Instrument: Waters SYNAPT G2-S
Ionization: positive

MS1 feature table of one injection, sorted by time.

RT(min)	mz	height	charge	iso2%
7.97	506.2649	3.9e3	-	-
7.97	778.3837	3.1e3	-	-
7.97	718.3687	2.6e3	-	-
7.97	691.3391	1.5e3	-	-
8.05	633.3141	1.9e3	-	-
8.05	565.2684	1.4e3	-	-
8.05	760.3676	1.3e3	-	-
8.05	116.0712	1.2e3	-	-
8.11	243.1822	1.1e4	2	-
8.11	688.3467	6.3e3	-	-
8.11	649.1349	5.6e3	-	-
8.11	727.3534	5.5e3	-	-
8.11	841.4352	3.8e3	-	-
8.11	239.0887	3.7e3	-	-
8.11	693.3292	2.0e3	-	-
8.11	302.1491	1.9e3	-	-
8.11	592.2769	1.9e3	-	-
8.11	668.2945	1.7e3	-	-
8.11	660.3051	1.5e3	-	-
8.11	712.3546	1.5e3	-	-
8.11	195.9121	1.4e3	-	-
8.11	812.3974	1.2e3	-	-
8.19	275.0906	3.2e3	-	-
8.19	285.1232	2.8e3	-	-
8.19	781.3793	2.5e3	-	-
8.19	827.1389	2.0e3	-	-
8.19	749.3432	1.9e3	-	-
8.26	726.3529	2.9e3	-	-
8.26	827.3355	2.0e3	-	-
8.26	652.3136	1.6e3	-	-
8.26	500.2490	1.6e3	-	-
8.26	772.3511	1.3e3	-	-
8.26	799.3837	1.3e3	-	-
8.34	729.3628	4.9e3	-	-
8.34	550.2745	3.2e3	-	-
8.34	457.1094	3.2e3	-	-
8.34	683.3434	3.0e3	-	-
8.34	666.3267	1.9e3	-	-
8.34	635.3046	1.9e3	-	-
8.34	521.2643	1.8e3	-	-
8.34	792.3892	1.8e3	-	-
8.34	512.2603	1.7e3	-	-
8.34	191.9401	1.5e3	-	-
8.34	136.0759	1.1e3	-	-
8.40	797.4036	4.0e3	-	-
8.40	579.2862	3.9e3	-	-
8.40	645.3247	3.8e3	1	-
8.40	646.3185	3.4e3	-	-
8.40	648.3353	2.3e3	-	-
8.40	658.3144	2.2e3	-	-
8.40	653.3052	1.6e3	-	-
8.40	816.3696	1.4e3	-	-
8.40	669.2940	1.2e3	-	-
8.40	697.3048	1.2e3	-	-
8.46	516.7656	3.4e3	-	-
8.46	713.3549	3.4e3	-	-
8.46	589.2975	2.8e3	-	-
8.46	784.7217	2.2e3	-	-
8.46	640.3170	1.9e3	-	-
8.46	644.3188	1.8e3	-	-
8.46	624.3111	1.6e3	-	-
8.46	747.3562	1.6e3	-	-
8.46	629.3201	1.4e3	-	-
8.46	736.3645	1.3e3	-	-
8.46	805.3800	1.1e3	-	-
8.55	505.7743	7.9e3	2	-
8.55	552.2896	4.1e3	-	-
8.55	582.2967	3.2e3	-	-
8.55	832.4042	3.1e3	-	-
8.55	740.3532	3.0e3	-	-
8.55	818.4098	2.7e3	-	-
8.55	565.2598	2.4e3	-	-
8.55	527.7543	2.3e3	-	-
8.55	657.3173	1.9e3	-	-
8.55	574.2778	1.8e3	-	-
8.55	694.3492	1.8e3	-	-
8.55	729.3358	1.7e3	-	-
8.55	588.2821	1.5e3	-	-
8.55	518.2663	1.3e3	-	-
8.55	600.3042	1.3e3	-	-
8.55	685.3241	1.3e3	-	-
8.55	365.1049	1.3e3	-	-
8.55	785.3748	1.2e3	-	-
8.55	713.3201	1.2e3	-	-
8.55	123.0558	1.1e3	-	-
8.61	416.2261	5.6e3	-	-
8.61	427.1929	3.5e3	-	-
8.61	577.7633	2.5e3	2	-
8.61	773.3694	1.6e3	-	-
8.61	672.3470	1.4e3	-	-
8.61	710.3670	1.4e3	-	-
8.61	682.3101	1.3e3	-	-
8.61	762.3602	1.3e3	-	-
8.61	167.9175	1.2e3	-	-
8.69	727.3765	5.5e3	-	-
8.69	585.3707	5.1e3	-	-
8.69	679.3099	4.8e3	1	-
8.69	789.3702	4.2e3	-	-
8.69	774.3866	2.9e3	-	-
8.69	794.3658	2.9e3	-	-
